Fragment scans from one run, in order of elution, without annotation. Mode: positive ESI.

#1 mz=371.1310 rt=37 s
70.0656(0.196)
84.0809(0.151)
86.0966(0.137)
91.8869(0.061)
116.0709(0.087)
117.9127(0.067)
129.1027(0.103)
173.9958(0.075)
187.1090(0.100)
279.0844(0.108)
292.8756(0.071)
371.1320(1.000)

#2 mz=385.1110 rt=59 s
223.0579(0.121)
235.8423(0.050)
249.0605(0.055)
315.3496(0.066)
385.1104(1.000)

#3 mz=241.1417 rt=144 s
72.0811(0.083)
74.0450(0.053)
86.0965(0.162)
109.0761(0.065)
110.0715(0.078)
201.9975(0.066)
241.1422(1.000)

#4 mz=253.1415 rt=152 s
62.0273(0.037)
64.9985(0.035)
66.9376(0.035)
72.0810(0.057)
78.9233(0.038)
84.0810(0.088)
85.8736(0.048)
86.0966(0.067)
121.0197(0.051)
121.0283(0.120)
128.9860(0.045)
153.1398(0.072)
207.0662(0.060)
235.0600(0.053)
239.1033(0.082)
253.1410(1.000)

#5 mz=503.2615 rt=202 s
73.0504(0.040)
84.0809(0.057)
136.8647(0.033)
168.1022(0.123)
180.1014(0.086)
194.0803(0.038)
209.1052(0.064)
210.1068(0.058)
210.1243(0.129)
211.1283(0.046)
227.2252(0.040)
293.1865(0.061)
333.1801(0.057)
334.1852(0.067)
346.1484(0.068)
503.2610(1.000)

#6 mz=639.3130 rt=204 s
72.0811(0.049)
180.1017(0.059)
212.0660(0.532)
224.0659(0.735)
225.0735(0.042)
345.1546(1.000)
389.1443(0.577)
470.2369(0.230)
514.2299(0.463)
639.3113(0.128)

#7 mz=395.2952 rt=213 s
55.0548(0.091)
83.0855(0.099)
93.0696(0.050)
95.0855(0.101)
107.0855(0.080)
109.1013(0.080)
121.1017(0.054)
126.0912(0.120)
133.1012(0.080)
137.0596(0.065)
145.1003(0.072)
157.1013(0.062)
159.1163(0.071)
161.1327(0.072)
171.1165(0.117)
185.1336(0.066)
187.1485(0.065)
197.1307(0.080)
213.1632(0.055)
229.0511(0.061)
265.8506(0.047)
272.3262(0.049)
285.1868(0.064)
299.2006(0.099)
305.2221(0.053)
325.2179(0.073)
369.1713(0.049)
395.2936(1.000)

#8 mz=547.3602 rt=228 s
83.0856(0.068)
99.8567(0.058)
126.0914(0.078)
128.9208(0.052)
180.1022(0.101)
298.1688(0.146)
422.2438(0.075)
547.3647(1.000)

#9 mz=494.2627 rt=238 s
83.0854(0.083)
100.0137(0.065)
136.8982(0.057)
146.1189(0.062)
148.0731(0.283)
180.1021(0.119)
182.9706(0.062)
202.0838(1.000)
315.1669(0.071)
327.1684(0.489)
330.2889(0.067)
438.4224(0.080)
452.7249(0.069)

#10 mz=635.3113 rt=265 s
180.1020(0.518)
224.0598(0.161)
242.0703(0.086)
254.0706(0.041)
331.1336(0.131)
349.1437(1.000)
367.1542(0.304)
385.1446(0.092)
456.2170(0.099)
510.2288(0.147)

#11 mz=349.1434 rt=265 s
180.1022(0.045)
196.0269(0.052)
206.0486(0.062)
224.0218(0.067)
224.0595(0.815)
224.0809(0.048)
242.0325(0.262)
242.0697(0.321)
331.1349(0.118)
349.1439(1.000)

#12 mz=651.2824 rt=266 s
57.0575(0.047)
64.0516(0.051)
78.9588(0.059)
91.8635(0.099)
133.0138(0.048)
180.1024(0.474)
276.3440(0.059)
287.1263(0.064)
333.1245(0.116)
347.1064(0.222)
359.1054(0.241)
365.1163(1.000)
443.1317(0.059)
472.1921(0.132)
651.2875(0.145)

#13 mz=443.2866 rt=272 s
61.0407(0.060)
86.0470(0.057)
95.0860(0.105)
107.0854(0.100)
119.0861(0.070)
126.0912(0.091)
151.0754(0.078)
443.2847(1.000)

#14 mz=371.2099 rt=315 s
56.9652(0.043)
98.9753(0.130)
115.0067(0.074)
116.9860(0.072)
133.0174(0.067)
134.9961(0.040)
267.1633(1.000)
269.1790(0.133)
285.1738(0.160)
307.1936(0.041)
325.2050(0.192)
343.2155(0.073)
371.2113(0.540)

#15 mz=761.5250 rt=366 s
98.9754(0.332)
116.9860(0.133)
134.9964(0.046)
335.2256(0.138)
359.2271(0.072)
377.2365(1.000)
423.2393(0.128)

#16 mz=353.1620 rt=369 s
77.0416(0.195)
81.0704(0.233)
92.8696(0.200)
94.8797(0.173)
132.9793(0.314)
187.0258(0.279)
193.0148(0.274)
311.1160(0.555)
353.1603(1.000)

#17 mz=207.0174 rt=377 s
115.9641(1.000)
116.9720(0.051)
133.9746(0.446)
156.9907(0.056)
165.9910(0.094)
184.0015(0.195)

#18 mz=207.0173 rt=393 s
115.9641(1.000)
116.9719(0.042)
133.9746(0.443)
156.9907(0.050)
165.9910(0.088)
184.0016(0.200)

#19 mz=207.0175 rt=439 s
115.9641(1.000)
116.9720(0.052)
133.9746(0.435)
156.9904(0.063)
165.9910(0.074)
184.0015(0.192)

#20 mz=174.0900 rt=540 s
92.0370(0.219)
133.0636(0.396)
147.0786(0.051)
174.0902(1.000)

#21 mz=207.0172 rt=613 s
115.9641(1.000)
116.9718(0.046)
133.9746(0.427)
156.9907(0.055)
165.9910(0.090)
184.0016(0.188)

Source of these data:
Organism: Homo sapiens
Instrument: Q Exactive
Study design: Pilot metabolomics of people with rheumatoid arthritis on a diet intervention. Feces, blood plasma and blood serum were sampled before (day -14), at start (day 0) and after (day +14) the diet.
Time: day 0 of diet
Clinical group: rheumatoid arthritis
Material: feces
Treatment: Rox diet
Study: Pilot Data - Human Rheumatoid arthritis
